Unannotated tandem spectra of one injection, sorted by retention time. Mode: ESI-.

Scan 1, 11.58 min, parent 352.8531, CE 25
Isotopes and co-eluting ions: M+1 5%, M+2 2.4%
strong (>30%): 202.0788
medium (5-30%): 202.1012 202.0432 202.1078
weak (<5%): 102.9484 146.9384 174.8786

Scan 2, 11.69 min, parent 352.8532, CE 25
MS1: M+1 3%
strong (>30%): 202.0788
medium (5-30%): 202.1011 202.0503 146.9384
weak (<5%): 202.8867 202.1079 102.9485 202.1134 202.0383 174.8788

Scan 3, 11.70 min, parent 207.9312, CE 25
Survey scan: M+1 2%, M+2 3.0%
strong (>30%): 202.0788
medium (5-30%): 202.1011 202.0501 145.9307 101.9405
weak (<5%): 202.1074 202.0385 202.1131 87.9250 202.8867

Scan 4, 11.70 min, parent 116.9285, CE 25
strong (>30%): 116.9282 99.9255
medium (5-30%): 73.0291
weak (<5%): 99.0086 59.0135

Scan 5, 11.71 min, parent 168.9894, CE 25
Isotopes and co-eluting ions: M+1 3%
strong (>30%): 168.9893
weak (<5%): 121.9535 51.9610 97.9764

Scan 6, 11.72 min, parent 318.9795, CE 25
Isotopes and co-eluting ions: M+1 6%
strong (>30%): 202.0788 168.9893 318.9799
medium (5-30%): 118.9924 202.1013 202.0497
weak (<5%): 202.1071 202.0449 202.1148

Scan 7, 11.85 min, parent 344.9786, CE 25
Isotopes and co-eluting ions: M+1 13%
strong (>30%): 202.0788
medium (5-30%): 202.1012
weak (<5%): 202.1079 202.0432 202.8872

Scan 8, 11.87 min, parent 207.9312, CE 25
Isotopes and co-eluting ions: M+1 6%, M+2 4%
strong (>30%): 202.0788
medium (5-30%): 202.1011 101.9406
weak (<5%): 145.9309 117.9356 150.9426 87.9251 150.9344 73.9457

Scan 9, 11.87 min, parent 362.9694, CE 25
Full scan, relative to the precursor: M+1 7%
strong (>30%): 202.0788
medium (5-30%): 168.9893 318.9799 202.1010 202.0502
weak (<5%): 118.9923 202.1075 202.1136 202.8875

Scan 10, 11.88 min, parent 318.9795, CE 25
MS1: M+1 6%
strong (>30%): 202.0788 168.9893 318.9797
medium (5-30%): 118.9923 202.1012 202.1073
weak (<5%): 202.1137 150.9356

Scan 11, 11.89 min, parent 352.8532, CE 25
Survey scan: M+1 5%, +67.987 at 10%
strong (>30%): 202.0788
medium (5-30%): 202.1012 202.0502 146.9385
weak (<5%): 174.8785 202.1076 218.8681 202.1134 202.0431 150.9381

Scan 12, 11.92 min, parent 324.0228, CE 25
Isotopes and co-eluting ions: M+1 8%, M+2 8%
strong (>30%): 202.0788
medium (5-30%): 324.0233 202.1012
weak (<5%): 202.0441 202.1073 306.0131

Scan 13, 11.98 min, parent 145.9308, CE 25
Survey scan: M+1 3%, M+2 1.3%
strong (>30%): 83.0499 101.0604
medium (5-30%): 81.0342 51.9950

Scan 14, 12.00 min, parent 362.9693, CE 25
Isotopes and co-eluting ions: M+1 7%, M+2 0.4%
strong (>30%): 202.0788
medium (5-30%): 168.9893 318.9798 202.1012 118.9924 202.0436
weak (<5%): 202.1075 202.1197

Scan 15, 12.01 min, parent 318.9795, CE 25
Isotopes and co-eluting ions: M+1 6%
strong (>30%): 202.0788 168.9893 318.9798
medium (5-30%): 118.9923 202.1011 202.1075
weak (<5%): 202.8889 202.1196

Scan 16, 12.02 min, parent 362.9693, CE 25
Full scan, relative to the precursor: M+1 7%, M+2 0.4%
strong (>30%): 202.0788
medium (5-30%): 168.9893 202.1012 318.9800 202.0436
weak (<5%): 202.1074 118.9925 202.0320 202.1200 202.8884

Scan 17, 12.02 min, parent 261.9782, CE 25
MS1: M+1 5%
strong (>30%): 202.0788
medium (5-30%): 202.1011 202.0504 101.9406
weak (<5%): 202.1075 145.9307 173.8710 202.8866 150.9411

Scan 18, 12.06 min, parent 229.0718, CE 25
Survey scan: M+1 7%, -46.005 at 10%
strong (>30%): 202.0788
medium (5-30%): 202.1012 202.0504
weak (<5%): 202.0446 59.0134 202.8877

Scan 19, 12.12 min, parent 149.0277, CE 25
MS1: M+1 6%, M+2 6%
strong (>30%): 149.0276
medium (5-30%): 101.0241 130.1077 51.8010 58.7317 109.5194 58.8437 63.6595 59.8692 62.7036

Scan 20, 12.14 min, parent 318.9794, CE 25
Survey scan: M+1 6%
strong (>30%): 202.0788 168.9893 318.9797
medium (5-30%): 118.9923 202.1007
weak (<5%): 202.1139

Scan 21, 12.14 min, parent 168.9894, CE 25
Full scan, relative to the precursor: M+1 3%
strong (>30%): 168.9893
weak (<5%): 81.7282 80.8422 55.7055 57.0170 79.4991 83.6400

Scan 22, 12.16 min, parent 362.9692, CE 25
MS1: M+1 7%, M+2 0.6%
strong (>30%): 202.0788
medium (5-30%): 168.9893 202.1011 318.9800 202.0498
weak (<5%): 202.8878 118.9922 202.1145

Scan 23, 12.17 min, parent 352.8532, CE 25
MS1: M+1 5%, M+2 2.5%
strong (>30%): 202.0788
medium (5-30%): 202.1012 202.0499 146.9384
weak (<5%): 202.0444 174.8787 102.9486 218.8680

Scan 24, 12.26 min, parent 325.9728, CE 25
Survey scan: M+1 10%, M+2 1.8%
strong (>30%): 202.0788
medium (5-30%): 145.9306 101.9407 202.1012 202.0499
weak (<5%): 202.8855 202.0382

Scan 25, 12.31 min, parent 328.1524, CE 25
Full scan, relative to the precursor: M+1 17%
strong (>30%): 202.0788
medium (5-30%): 202.1013
weak (<5%): 202.0386 328.1517 202.1136 202.8866 74.0244 266.1508 202.0428 223.1094

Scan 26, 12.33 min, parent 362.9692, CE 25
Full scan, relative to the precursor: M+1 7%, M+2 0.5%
strong (>30%): 202.0788
medium (5-30%): 168.9893 318.9799 202.1012
weak (<5%): 118.9922 202.1074

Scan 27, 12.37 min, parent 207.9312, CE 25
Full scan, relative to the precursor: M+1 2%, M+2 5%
strong (>30%): 202.0788
medium (5-30%): 202.1012 101.9406 145.9306
weak (<5%): 117.9355 202.1140 106.9434 103.9200

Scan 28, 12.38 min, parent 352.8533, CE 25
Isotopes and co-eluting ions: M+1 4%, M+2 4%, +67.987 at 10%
strong (>30%): 202.0788
medium (5-30%): 202.1010 146.9385 202.0439 202.0504
weak (<5%): 202.1077 102.9485 218.8684 174.8787

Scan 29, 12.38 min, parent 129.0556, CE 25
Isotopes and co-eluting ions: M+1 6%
strong (>30%): 129.0554 85.0292 127.0166 120.3579 67.3433 114.3010 82.3553 56.4852 66.7983 104.3029

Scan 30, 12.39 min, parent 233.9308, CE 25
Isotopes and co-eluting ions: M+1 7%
strong (>30%): 202.0788
medium (5-30%): 202.1010 99.9452 202.8870
weak (<5%): 143.9354 202.1080 202.1129 150.9381

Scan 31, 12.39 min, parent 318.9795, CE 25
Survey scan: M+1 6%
strong (>30%): 202.0788 168.9894 318.9799
medium (5-30%): 118.9924 202.1008 202.1075

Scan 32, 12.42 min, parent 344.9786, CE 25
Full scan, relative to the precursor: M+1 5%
strong (>30%): 202.0788
medium (5-30%): 202.1012
weak (<5%): 202.1075

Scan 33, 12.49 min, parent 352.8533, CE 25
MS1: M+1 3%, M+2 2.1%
strong (>30%): 202.0788
medium (5-30%): 202.0499 202.1013 146.9385 102.9485
weak (<5%): 174.8786 202.1143 218.8687 202.8876

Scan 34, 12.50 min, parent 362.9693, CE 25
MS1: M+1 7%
strong (>30%): 202.0788
medium (5-30%): 168.9893 318.9798 202.1011 202.0500
weak (<5%): 118.9923 202.1135 202.8896 202.1075

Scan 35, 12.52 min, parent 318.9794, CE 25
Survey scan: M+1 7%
strong (>30%): 202.0788 168.9893 318.9798
medium (5-30%): 118.9924 202.1010
weak (<5%): 202.1074 202.1139

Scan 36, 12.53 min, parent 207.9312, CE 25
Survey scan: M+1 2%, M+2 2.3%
strong (>30%): 202.0788
medium (5-30%): 202.1011 101.9406 145.9306
weak (<5%): 202.1075 202.1135 117.9356 106.9435 201.0710 103.9202

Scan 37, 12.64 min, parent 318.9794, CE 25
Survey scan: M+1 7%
strong (>30%): 202.0788 168.9893 318.9798
medium (5-30%): 118.9924 202.1009
weak (<5%): 202.1074 202.1146 202.8880

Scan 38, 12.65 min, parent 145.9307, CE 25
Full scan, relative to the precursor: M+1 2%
strong (>30%): 101.0605 83.0500 66.8964
medium (5-30%): 97.0119

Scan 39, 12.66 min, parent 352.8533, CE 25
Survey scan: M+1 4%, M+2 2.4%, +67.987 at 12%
strong (>30%): 202.0788
medium (5-30%): 202.1011 146.9384 102.9484
weak (<5%): 174.8786 218.8686 202.1138 202.8877

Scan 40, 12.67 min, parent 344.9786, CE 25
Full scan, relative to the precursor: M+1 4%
strong (>30%): 202.0788
medium (5-30%): 202.1012 202.0504
weak (<5%): 202.1073 257.1297 202.0385 202.1135 202.8868

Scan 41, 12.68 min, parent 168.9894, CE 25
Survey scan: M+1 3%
strong (>30%): 168.9894
weak (<5%): 159.8493 86.0222 108.9953 83.9211

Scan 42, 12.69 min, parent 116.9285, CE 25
strong (>30%): 116.9282 99.9255
medium (5-30%): 73.0291
weak (<5%): 71.0499 99.0082 64.9578 107.9161 111.9328

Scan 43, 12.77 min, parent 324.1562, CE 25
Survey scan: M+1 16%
strong (>30%): 202.0788
medium (5-30%): 202.1010 114.0558 209.0931
weak (<5%): 202.1075 324.1564 202.1135 202.0387 202.8874

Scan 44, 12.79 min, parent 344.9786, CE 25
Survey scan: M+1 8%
strong (>30%): 202.0788
medium (5-30%): 202.1012 202.0435 202.1076
weak (<5%): 202.8883

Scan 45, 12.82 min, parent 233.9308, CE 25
strong (>30%): 202.0788
medium (5-30%): 202.1013
weak (<5%): 99.9452 202.0445 143.9351 202.8873

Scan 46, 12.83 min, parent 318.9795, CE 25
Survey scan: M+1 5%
strong (>30%): 202.0788 168.9893 318.9798
medium (5-30%): 118.9924 202.1011
weak (<5%): 202.1074 202.1135 202.8885 201.0710

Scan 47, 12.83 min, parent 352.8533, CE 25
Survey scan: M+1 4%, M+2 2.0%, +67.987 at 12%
strong (>30%): 202.0788
medium (5-30%): 202.1012 202.0505 146.9384
weak (<5%): 202.1079 174.8784 202.8875 218.8687 102.9485 150.9367

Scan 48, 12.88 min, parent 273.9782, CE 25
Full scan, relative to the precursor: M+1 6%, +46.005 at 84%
strong (>30%): 202.0788
medium (5-30%): 202.1011 202.1074
weak (<5%): 185.9986 202.1198

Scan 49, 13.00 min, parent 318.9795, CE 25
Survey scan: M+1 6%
strong (>30%): 202.0788 168.9893 318.9797
medium (5-30%): 118.9923 202.1011
weak (<5%): 202.1074 202.1141 202.1196

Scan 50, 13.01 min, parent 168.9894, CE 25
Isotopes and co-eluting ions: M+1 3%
strong (>30%): 168.9893
weak (<5%): 59.1055 155.7328 119.9908 104.5251 58.8445 99.0473 130.5854 67.1858 75.5512

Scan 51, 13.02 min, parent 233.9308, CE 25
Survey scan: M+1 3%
strong (>30%): 202.0788
medium (5-30%): 202.1010 202.0504 143.9353 99.9453
weak (<5%): 202.8880

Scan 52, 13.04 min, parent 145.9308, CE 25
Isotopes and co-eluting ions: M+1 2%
strong (>30%): 83.0499 101.0606 61.8931 112.0214

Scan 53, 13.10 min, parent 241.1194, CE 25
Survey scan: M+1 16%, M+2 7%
strong (>30%): 202.0788
medium (5-30%): 241.1195 202.1011 197.1297 145.0617
weak (<5%): 202.1136 202.0383 127.0510

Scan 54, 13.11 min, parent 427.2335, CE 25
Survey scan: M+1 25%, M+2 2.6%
strong (>30%): 202.0788
medium (5-30%): 202.1012 202.0500
weak (<5%): 202.0443 202.1074 202.8879 381.2280 427.2338 202.0320

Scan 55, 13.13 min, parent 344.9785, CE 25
strong (>30%): 202.0788
medium (5-30%): 202.1012 202.0500
weak (<5%): 202.1136 202.8876

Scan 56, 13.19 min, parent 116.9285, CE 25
strong (>30%): 116.9282 99.9255
medium (5-30%): 73.0291
weak (<5%): 71.0498 99.0084 59.0134 69.9610 98.9560 60.8950

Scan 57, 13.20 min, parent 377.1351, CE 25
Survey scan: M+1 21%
strong (>30%): 202.0788
medium (5-30%): 257.1297 202.1012
weak (<5%): 202.1078 202.0430 202.0390 345.1096

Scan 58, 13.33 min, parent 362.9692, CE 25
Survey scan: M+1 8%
strong (>30%): 202.0788
medium (5-30%): 168.9893 318.9799 202.1012 202.0498 118.9923
weak (<5%): 202.1074 202.0447 202.8874 202.1145

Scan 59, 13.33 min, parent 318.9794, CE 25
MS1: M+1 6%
strong (>30%): 202.0788 168.9893 318.9798
medium (5-30%): 118.9923 202.1010
weak (<5%): 202.1074 202.1144 202.8859

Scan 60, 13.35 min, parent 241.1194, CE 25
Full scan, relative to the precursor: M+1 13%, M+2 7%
strong (>30%): 202.0788
medium (5-30%): 145.0616 202.1012 202.0500 241.1195 197.1296
weak (<5%): 202.1140 127.0510 202.8888 150.9385

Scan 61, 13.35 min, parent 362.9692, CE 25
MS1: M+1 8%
strong (>30%): 202.0788
medium (5-30%): 168.9893 202.1012 318.9800 202.0501 118.9923
weak (<5%): 202.1140 202.0380 202.0422

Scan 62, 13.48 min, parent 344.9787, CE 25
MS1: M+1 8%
strong (>30%): 202.0788
medium (5-30%): 202.1012 202.0435 202.1074
weak (<5%): 202.8874 280.9838

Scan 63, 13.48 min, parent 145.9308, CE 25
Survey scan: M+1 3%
strong (>30%): 101.0606 83.0499 141.9421 113.1165 73.0779 103.9169

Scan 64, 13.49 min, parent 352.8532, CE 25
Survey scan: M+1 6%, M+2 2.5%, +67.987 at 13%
strong (>30%): 202.0788
medium (5-30%): 202.1012 146.9384 202.1078
weak (<5%): 102.9485 218.8685 202.8867 174.8785

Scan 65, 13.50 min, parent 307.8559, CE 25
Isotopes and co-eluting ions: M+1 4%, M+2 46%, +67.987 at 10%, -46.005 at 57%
strong (>30%): 202.0788
medium (5-30%): 202.1012
weak (<5%): 202.8883 202.0380 202.1075 202.1135 217.8609

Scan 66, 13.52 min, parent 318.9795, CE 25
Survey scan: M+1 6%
strong (>30%): 202.0788 168.9893 318.9798
medium (5-30%): 118.9923 202.1012
weak (<5%): 202.1074 202.1137 202.8895

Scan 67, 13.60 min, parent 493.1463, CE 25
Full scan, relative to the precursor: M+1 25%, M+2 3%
strong (>30%): 202.0788
medium (5-30%): 113.0241 202.1011 193.0353 202.0435 175.0248 202.1078
weak (<5%): 255.1143 281.0936 136.0767

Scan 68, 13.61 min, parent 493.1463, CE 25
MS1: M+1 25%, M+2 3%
strong (>30%): 202.0788
medium (5-30%): 113.0241 202.1011 202.0505
weak (<5%): 202.1074 493.1475 193.0352 175.0246 85.0291 202.8883

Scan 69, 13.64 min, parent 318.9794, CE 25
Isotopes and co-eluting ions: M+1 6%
strong (>30%): 202.0788 168.9893 318.9798
medium (5-30%): 118.9923 202.1009
weak (<5%): 202.8888 202.1140 202.1196

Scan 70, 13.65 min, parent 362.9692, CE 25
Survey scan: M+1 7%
strong (>30%): 202.0788
medium (5-30%): 168.9893 318.9801 202.1011 118.9923 202.0435
weak (<5%): 202.1074 202.8881

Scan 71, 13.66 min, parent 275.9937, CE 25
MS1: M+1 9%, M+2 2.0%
strong (>30%): 202.0788
medium (5-30%): 202.1012 145.9307 202.0502
weak (<5%): 101.9407 202.1074 202.1136

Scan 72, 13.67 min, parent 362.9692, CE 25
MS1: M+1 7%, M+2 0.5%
strong (>30%): 202.0788
medium (5-30%): 168.9893 318.9801 202.1012 202.0499
weak (<5%): 118.9923 202.8863 202.1144 319.9825

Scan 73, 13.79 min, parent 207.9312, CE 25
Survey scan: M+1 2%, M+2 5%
strong (>30%): 202.0788
medium (5-30%): 202.1011 101.9406 202.1074 145.9308
weak (<5%): 117.9357 201.0712 118.9927 180.0663 146.0607

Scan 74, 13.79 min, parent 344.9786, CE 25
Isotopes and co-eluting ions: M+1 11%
strong (>30%): 202.0788
medium (5-30%): 202.1012
weak (<5%): 202.1074

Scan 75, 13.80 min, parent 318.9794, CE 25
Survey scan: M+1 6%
strong (>30%): 202.0788 168.9893 318.9796
medium (5-30%): 118.9924 202.1011 202.1079 202.0432
weak (<5%): 202.8881

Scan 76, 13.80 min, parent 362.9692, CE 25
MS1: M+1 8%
strong (>30%): 202.0788
medium (5-30%): 318.9799 168.9893 202.1011 202.0437 118.9923 202.1076
weak (<5%): 202.1195

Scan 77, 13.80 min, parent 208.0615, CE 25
strong (>30%): 202.0788
medium (5-30%): 202.1012 101.9407 202.0504 202.0435
weak (<5%): 208.0615 145.9305 202.1076 117.9357 150.9354

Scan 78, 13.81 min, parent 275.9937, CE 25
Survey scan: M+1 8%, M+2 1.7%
strong (>30%): 202.0788
medium (5-30%): 145.9306 101.9406 202.1011
weak (<5%): 202.1077 150.9380

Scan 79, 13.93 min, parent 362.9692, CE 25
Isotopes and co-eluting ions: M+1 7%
strong (>30%): 202.0788
medium (5-30%): 168.9893 318.9799 202.1011 118.9923 202.0501
weak (<5%): 202.0443 202.1074 202.8872

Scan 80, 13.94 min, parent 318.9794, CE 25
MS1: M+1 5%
strong (>30%): 202.0788 168.9893 318.9798
medium (5-30%): 118.9924 202.1011 202.1075 202.0436
weak (<5%): 202.8852 136.0766

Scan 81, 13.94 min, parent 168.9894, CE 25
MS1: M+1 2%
strong (>30%): 168.9893
weak (<5%): 114.1023 71.0774 74.0637

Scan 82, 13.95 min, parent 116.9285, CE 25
strong (>30%): 116.9282 99.9255
medium (5-30%): 73.0290
weak (<5%): 59.0134 71.0498

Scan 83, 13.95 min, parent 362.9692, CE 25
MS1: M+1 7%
strong (>30%): 202.0788
medium (5-30%): 168.9893 318.9799 202.1010 118.9923
weak (<5%): 202.1074 202.0443 202.1195

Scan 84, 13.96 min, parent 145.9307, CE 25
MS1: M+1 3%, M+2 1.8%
strong (>30%): 83.0499 101.0604 53.9717

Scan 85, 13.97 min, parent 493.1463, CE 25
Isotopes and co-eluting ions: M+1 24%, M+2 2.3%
strong (>30%): 202.0788
medium (5-30%): 113.0241 202.1013 202.1076
weak (<5%): 175.0244 255.1145 202.8881

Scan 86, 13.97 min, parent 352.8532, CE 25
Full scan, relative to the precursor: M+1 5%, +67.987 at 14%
strong (>30%): 202.0788
medium (5-30%): 202.1012 202.0435 202.1077
weak (<5%): 146.9384 174.8785 102.9486 218.0433

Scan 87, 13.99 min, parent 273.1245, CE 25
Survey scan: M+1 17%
strong (>30%): 202.0788
medium (5-30%): 202.1011 202.0434
weak (<5%): 202.1074 136.0766 202.8889 138.0560

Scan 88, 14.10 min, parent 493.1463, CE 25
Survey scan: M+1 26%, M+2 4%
strong (>30%): 202.0788
medium (5-30%): 113.0241 175.0247 202.1013 255.1143 193.0354
weak (<5%): 85.0291 202.1142 273.1246 202.8890

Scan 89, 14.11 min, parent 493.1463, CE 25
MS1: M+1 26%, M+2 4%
strong (>30%): 202.0788
medium (5-30%): 113.0241 202.1012 175.0248
weak (<5%): 202.1078 255.1142 202.0431 202.0385 193.0357

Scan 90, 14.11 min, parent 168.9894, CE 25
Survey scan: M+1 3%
strong (>30%): 168.9893
weak (<5%): 166.9566 80.8161 130.7743 98.3236 54.0975

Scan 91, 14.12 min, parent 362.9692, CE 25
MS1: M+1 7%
strong (>30%): 202.0788
medium (5-30%): 168.9893 318.9800 202.1009 202.0498 118.9922 202.0444
weak (<5%): 202.0321 202.0361

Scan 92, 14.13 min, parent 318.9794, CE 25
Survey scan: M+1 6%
strong (>30%): 202.0788 168.9893 318.9798
medium (5-30%): 118.9923 202.1012 202.0499
weak (<5%): 202.1073 202.1138

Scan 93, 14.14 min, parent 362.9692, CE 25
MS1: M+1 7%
strong (>30%): 202.0788
medium (5-30%): 168.9893 318.9798 202.1010 202.0500 118.9923
weak (<5%): 202.1075 202.0445 202.0380 202.8872

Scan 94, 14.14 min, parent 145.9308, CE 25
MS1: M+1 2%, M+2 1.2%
strong (>30%): 83.0498 101.0606 100.9331
medium (5-30%): 92.8783 68.9027 53.0510

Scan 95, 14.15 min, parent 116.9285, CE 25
strong (>30%): 116.9282 99.9255
medium (5-30%): 73.0291
weak (<5%): 71.0497 99.0083 59.0136

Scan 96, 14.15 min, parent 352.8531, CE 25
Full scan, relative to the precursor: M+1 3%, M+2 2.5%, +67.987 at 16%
strong (>30%): 202.0788
medium (5-30%): 202.1012 202.0500
weak (<5%): 146.9384 218.8685 202.1074 102.9484 190.9281 174.8786 202.1136

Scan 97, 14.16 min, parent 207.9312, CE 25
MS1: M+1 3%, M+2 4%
strong (>30%): 202.0788
medium (5-30%): 202.1011 101.9407
weak (<5%): 145.9307 202.1140 117.9357

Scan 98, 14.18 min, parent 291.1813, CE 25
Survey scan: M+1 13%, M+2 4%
strong (>30%): 202.0788
medium (5-30%): 291.1817 202.1010
weak (<5%): 202.1074 129.0920 202.8879

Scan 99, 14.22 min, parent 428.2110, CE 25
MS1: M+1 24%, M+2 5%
strong (>30%): 202.0788
medium (5-30%): 428.2121 202.1010 202.0502
weak (<5%): 202.0384 202.8881 202.1075 202.1135 202.0413

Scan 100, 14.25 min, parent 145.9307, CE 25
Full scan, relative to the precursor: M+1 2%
strong (>30%): 58.9586 102.9485 63.9804 59.0133 137.1207 123.0972 84.8993

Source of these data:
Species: Homo sapiens
Mass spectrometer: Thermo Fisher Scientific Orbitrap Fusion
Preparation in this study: Milk and stool extracted with ice-cold methanol (stool in methanol:water 1:1, bead-beaten), diluted 1:10; reversed-phase Luna C18 LC, Orbitrap Fusion, positive and negative mode, 120,000 resolution.
Sample: clinical group: maternal vitamin D sufficient (25-D >45 ng/mL); material: infant stool; extract: methanol; vitamin d status: High; chromatography: Reversed phase; Phenomenex Luna C18 (100 mm x 1 mm, 3-micron, 100 angstrom Pore)
Title: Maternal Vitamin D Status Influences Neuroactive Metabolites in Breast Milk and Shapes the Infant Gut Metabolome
